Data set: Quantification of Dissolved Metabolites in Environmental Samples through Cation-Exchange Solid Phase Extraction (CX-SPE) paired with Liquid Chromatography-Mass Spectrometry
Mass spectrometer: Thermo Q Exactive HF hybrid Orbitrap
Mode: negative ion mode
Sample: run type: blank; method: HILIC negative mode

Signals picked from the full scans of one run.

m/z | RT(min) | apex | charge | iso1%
386.183 | 4.71 | 3.7e4 | - | -
273.077 | 4.72 | 9.8e4 | - | -
61.004 | 4.72 | 5.4e4 | - | -
111.008 | 4.72 | 3.5e4 | - | -
261.097 | 4.76 | 2.3e5 | - | -
151.039 | 4.76 | 3.9e4 | - | -
269.249 | 4.76 | 3.6e4 | - | -
61.116 | 4.77 | 1.4e5 | - | -
212.019 | 4.77 | 7.3e4 | - | -
212.133 | 4.77 | 7.1e4 | - | -
94.963 | 4.77 | 3.7e4 | - | -
227.070 | 4.79 | 6.8e4 | - | -
126.030 | 4.79 | 3.7e4 | - | -
197.083 | 4.79 | 3.6e4 | - | -
221.155 | 4.80 | 5.7e4 | - | -
113.060 | 4.80 | 3.9e4 | - | -
135.097 | 4.82 | 1.6e5 | - | -
104.024 | 4.82 | 1.1e5 | - | -
152.046 | 4.82 | 7.8e4 | - | -
125.899 | 4.82 | 7.7e4 | - | -
138.030 | 4.82 | 6.8e4 | - | -
162.959 | 4.82 | 5.5e4 | - | -
146.055 | 4.82 | 4.1e4 | - | -
101.035 | 4.83 | 4.3e4 | - | -
149.076 | 4.83 | 4.2e4 | - | -
176.093 | 4.83 | 3.8e4 | - | -
180.090 | 4.88 | 1.6e5 | - | -
76.987 | 4.88 | 8.4e4 | - | -
148.070 | 4.88 | 5.5e4 | - | -
78.973 | 4.88 | 5.5e4 | - | -
162.030 | 4.88 | 4.0e4 | - | -
132.019 | 4.88 | 3.9e4 | - | -
210.071 | 4.88 | 3.7e4 | - | -
122.024 | 4.88 | 3.6e4 | - | -
115.050 | 4.91 | 5.1e4 | - | -
228.205 | 4.91 | 3.6e4 | - | -
99.044 | 4.91 | 3.5e4 | - | -
178.081 | 4.93 | 1.7e5 | - | -
167.053 | 4.93 | 1.2e5 | - | -
187.098 | 4.93 | 4.6e4 | - | -
